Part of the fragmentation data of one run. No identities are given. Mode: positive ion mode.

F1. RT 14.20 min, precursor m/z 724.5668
#Mass|height (%)
116.057|17
137.007|13
150.128|70
151.130|41
158.960|14
172.115|15
197.059|13
204.979|13
222.969|12
226.949|13
365.131|15
417.895|13
521.308|13
588.535|48
589.534|61
685.430|28
686.436|13
721.582|14
722.543|18
722.652|22
722.693|16
724.562|100

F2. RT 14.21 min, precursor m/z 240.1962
#Mass|height (%)
107.088|5
109.099|6
111.079|6
125.095|4
135.004|5
139.110|5
142.121|5
152.105|6
163.143|7
167.094|4
173.075|4
181.161|20
182.157|10
222.187|9
240.195|100

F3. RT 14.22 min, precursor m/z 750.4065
#Mass|height (%)
135.005|6
136.135|5
137.117|6
150.126|10
164.143|5
172.117|10
217.106|6
226.949|6
235.095|5
236.065|5
270.974|6
616.558|10
655.471|5
693.344|5
696.346|7
709.376|100
710.382|32
711.381|48
712.379|19
713.393|6
747.551|5
748.236|5

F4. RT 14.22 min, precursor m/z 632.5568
#Mass|height (%)
116.052|12
135.002|6
150.128|31
151.133|11
158.967|9
172.116|14
226.952|14
242.124|6
323.254|12
430.916|8
504.090|6
585.491|6
589.500|6
593.483|10
595.480|6
629.442|7
629.492|8
630.468|8
630.499|13
630.553|16
630.574|14
632.558|100

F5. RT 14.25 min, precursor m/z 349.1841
#Mass|height (%)
135.104|9
136.854|5
164.143|8
178.041|8
211.038|8
216.919|7
225.159|8
279.063|8
333.122|8
345.872|4
347.139|11
347.171|9
347.287|7
347.332|4
349.184|100

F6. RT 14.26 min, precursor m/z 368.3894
#Mass|height (%)
107.088|5
130.161|10
131.168|6
135.005|6
138.130|6
150.129|5
154.160|13
164.940|7
180.183|5
199.169|6
216.919|6
256.264|5
257.262|6
301.043|6
301.181|6
312.332|13
313.324|6
320.869|8
327.232|7
352.177|5
366.322|5
368.388|100

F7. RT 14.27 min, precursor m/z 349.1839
#Mass|height (%)
98.056|13
135.007|9
150.122|7
190.118|10
197.977|7
265.969|14
279.087|9
338.340|5
346.342|5
347.165|11
347.291|9
349.184|100

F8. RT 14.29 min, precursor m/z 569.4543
#Mass|height (%)
150.126|22
158.964|14
172.118|6
226.954|5
282.278|23
283.283|17
300.293|17
302.289|5
310.310|20
311.310|11
328.322|12
362.926|7
405.351|5
525.424|6
527.278|5
527.424|5
529.448|9
566.456|5
566.571|7
567.397|9
567.461|8
569.454|100

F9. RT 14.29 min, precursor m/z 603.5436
#Mass|height (%)
135.006|12
135.104|10
136.114|15
150.128|73
151.133|19
189.169|12
243.949|11
284.297|12
321.254|10
407.951|11
560.232|10
562.434|12
565.424|14
565.465|11
599.583|11
600.439|19
600.485|19
600.516|20
601.443|35
601.508|14
601.521|31
603.548|100

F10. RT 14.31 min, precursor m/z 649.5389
#Mass|height (%)
134.999|6
136.111|6
140.142|7
150.128|79
151.129|13
184.985|6
265.269|10
283.103|7
310.317|7
323.252|11
339.072|7
359.219|10
378.151|10
379.910|6
445.312|7
601.548|7
646.397|7
646.441|11
647.420|20
647.457|11
647.513|18
649.539|100

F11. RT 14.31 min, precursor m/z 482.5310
#Mass|height (%)
226.954|12
230.249|12
240.230|14
242.257|14
254.284|25
258.278|13
288.172|13
299.164|14
299.990|13
315.190|14
343.263|13
347.001|13
439.126|23
441.123|15
443.329|20
445.339|22
466.429|16
479.530|13
480.368|17
480.454|29
480.550|47
482.526|100

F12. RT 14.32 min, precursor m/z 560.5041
#Mass|height (%)
135.102|18
148.978|16
150.127|27
156.141|22
158.093|16
199.147|16
258.108|20
310.310|100
311.315|30
351.300|17
372.235|49
373.231|23
374.231|37
382.082|19
396.385|18
517.440|16
519.446|23
521.391|25
557.489|24
558.506|54
558.560|22
560.511|77

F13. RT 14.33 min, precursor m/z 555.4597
#Mass|height (%)
147.120|9
197.977|10
200.964|10
228.230|9
269.296|9
272.292|9
282.277|9
352.890|13
366.318|10
486.937|10
487.978|9
512.395|11
513.408|14
514.425|13
515.425|23
516.513|15
536.494|11
552.507|16
552.558|31
552.629|10
553.447|11
555.459|100

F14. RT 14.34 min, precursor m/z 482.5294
#Mass|height (%)
156.136|21
199.178|27
200.179|11
217.192|9
243.949|9
254.287|12
258.272|10
259.276|9
270.211|10
282.315|10
285.298|11
311.303|9
416.993|10
439.114|11
445.350|9
479.460|11
480.198|10
480.360|18
480.454|40
480.509|20
480.547|28
482.527|100

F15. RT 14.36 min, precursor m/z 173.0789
#Mass|height (%)
126.974|9
135.102|12
144.085|15
159.091|9
160.109|8
173.079|100

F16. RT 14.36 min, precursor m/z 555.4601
#Mass|height (%)
134.997|5
226.950|8
265.967|7
283.281|5
284.296|5
387.203|5
390.189|6
488.951|5
508.573|6
511.400|7
513.414|7
514.421|9
515.429|13
516.519|6
517.437|7
552.464|7
552.545|11
553.277|6
553.415|6
553.453|9
553.558|11
555.460|100

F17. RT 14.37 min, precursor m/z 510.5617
#Mass|height (%)
111.120|3
135.006|2
199.184|3
239.958|3
258.281|3
282.317|3
284.293|3
303.226|2
374.215|2
468.327|3
469.341|3
471.361|3
492.568|3
493.550|2
503.268|2
507.440|16
508.383|2
508.391|3
508.445|6
508.487|6
508.580|100
510.565|13

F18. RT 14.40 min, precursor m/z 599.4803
#Mass|height (%)
121.094|12
135.003|22
150.129|100
172.116|18
226.953|16
243.946|13
274.161|13
287.170|16
322.339|14
345.890|15
359.185|15
362.917|18
394.872|13
557.473|15
559.482|22
577.299|13
596.515|19
596.601|22
597.465|68
597.586|35
597.618|13
599.483|63

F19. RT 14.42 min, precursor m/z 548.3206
#Mass|height (%)
136.112|11
150.128|28
156.135|10
299.178|19
300.180|8
301.180|8
327.173|10
329.145|7
359.200|100
360.204|22
361.197|49
362.200|19
504.326|7
505.328|10
506.333|13
507.321|8
545.471|8
545.522|8
545.558|8
546.367|9
546.506|21
548.319|24

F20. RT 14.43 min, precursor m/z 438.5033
#Mass|height (%)
95.083|10
135.007|16
171.118|11
175.140|10
197.971|9
202.981|8
215.178|9
226.943|10
227.071|8
243.939|12
303.884|10
304.982|9
324.257|9
324.877|10
362.125|14
402.235|9
418.379|10
436.286|9
436.388|19
436.449|10
436.497|12
438.498|100

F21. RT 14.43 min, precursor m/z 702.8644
#Mass|height (%)
136.114|11
150.096|13
150.127|100
151.129|21
158.967|29
200.947|11
204.091|12
216.933|12
222.007|11
226.951|52
233.035|11
247.079|11
269.015|12
318.328|11
362.926|27
430.909|36
503.420|11
610.558|11
634.862|12
661.524|12
700.598|13
700.667|23

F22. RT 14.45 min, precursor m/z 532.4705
#Mass|height (%)
132.993|8
135.002|13
150.127|11
163.013|6
211.001|7
226.951|9
259.915|6
263.188|6
270.987|10
282.314|6
329.019|5
396.900|7
444.326|7
489.311|5
489.381|6
489.408|6
490.401|9
491.404|11
493.357|5
530.458|12
530.530|11
532.473|100

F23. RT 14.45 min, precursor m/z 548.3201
#Mass|height (%)
150.124|50
151.135|23
156.140|14
252.056|14
266.287|15
299.178|28
301.993|16
359.201|100
360.204|20
361.197|60
362.204|18
484.367|25
505.336|20
506.332|20
507.342|14
507.420|18
508.331|19
545.477|15
545.713|16
546.412|21
546.498|28
548.320|32

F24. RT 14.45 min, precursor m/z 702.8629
#Mass|height (%)
147.120|12
150.129|100
151.126|10
164.141|9
167.995|10
172.111|10
217.098|10
225.138|9
226.951|57
325.279|10
333.200|13
343.219|10
357.060|9
362.928|12
417.224|10
430.914|40
463.366|11
498.893|14
633.544|15
660.512|10
663.864|9
685.592|9

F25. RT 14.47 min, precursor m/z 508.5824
#Mass|height (%)
117.062|2
121.103|2
240.270|2
254.247|11
254.295|3
255.249|6
256.265|2
257.230|2
268.301|2
270.313|3
270.971|2
282.280|6
283.256|2
300.286|4
327.224|2
328.322|3
485.213|2
492.550|2
505.444|3
506.379|2
506.465|6
508.581|100

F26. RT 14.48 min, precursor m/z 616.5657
#Mass|height (%)
135.000|9
135.104|8
136.113|11
150.128|100
151.133|10
154.160|10
172.117|9
206.899|10
243.179|11
326.203|8
333.329|9
344.869|9
352.895|11
379.934|10
547.479|9
572.225|8
573.252|10
613.453|11
614.169|9
614.469|16
614.563|22
616.565|52

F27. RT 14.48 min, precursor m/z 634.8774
#Mass|height (%)
135.002|17
136.112|17
150.128|100
151.132|22
159.966|12
164.914|10
226.953|51
258.092|11
280.965|11
285.301|11
307.263|11
336.929|11
362.928|26
364.929|12
430.917|35
432.921|15
498.905|13
631.490|25
631.541|16
632.470|11
632.556|16
632.606|19

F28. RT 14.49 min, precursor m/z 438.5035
#Mass|height (%)
154.125|11
164.919|5
203.061|5
214.255|7
216.918|5
242.282|7
242.986|4
243.947|6
253.918|11
268.976|6
306.137|8
321.882|6
353.119|4
361.444|9
405.343|4
410.165|6
412.797|6
419.056|6
421.345|7
435.364|8
436.382|13
438.504|100

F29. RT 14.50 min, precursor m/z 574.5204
#Mass|height (%)
135.106|11
136.114|10
150.127|100
151.133|11
158.971|11
164.001|12
167.990|31
226.952|12
270.978|30
294.190|12
311.917|11
392.879|12
463.445|11
534.233|13
534.463|11
537.329|12
556.508|11
571.394|10
572.357|16
572.511|29
572.608|11
574.528|93

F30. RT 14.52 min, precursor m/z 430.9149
#Mass|height (%)
90.970|7
90.984|10
134.961|7
136.110|6
148.110|7
149.041|7
151.135|9
158.964|31
164.042|7
208.885|8
226.952|100
227.020|12
227.956|14
249.168|10
260.034|7
283.298|8
295.941|7
302.163|6
311.284|8
392.142|7
399.216|7
429.229|12

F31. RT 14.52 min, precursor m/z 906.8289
#Mass|height (%)
158.965|22
167.980|13
226.952|100
227.951|11
265.963|19
311.931|11
344.870|11
362.929|13
420.890|11
430.912|12
466.532|16
482.530|11
498.905|16
513.956|11
515.870|11
622.776|12
634.872|19
699.855|12
702.866|12
738.367|14
746.616|11
770.849|17

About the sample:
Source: Actinomyces naeslundii
MS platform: maXis
Time: 72 h
Material: bacterial culture extract
Medium: SHI medium
Project: Actinomyces naeslundi oral isolate
Keywords: oral bacteria lcms
MassIVE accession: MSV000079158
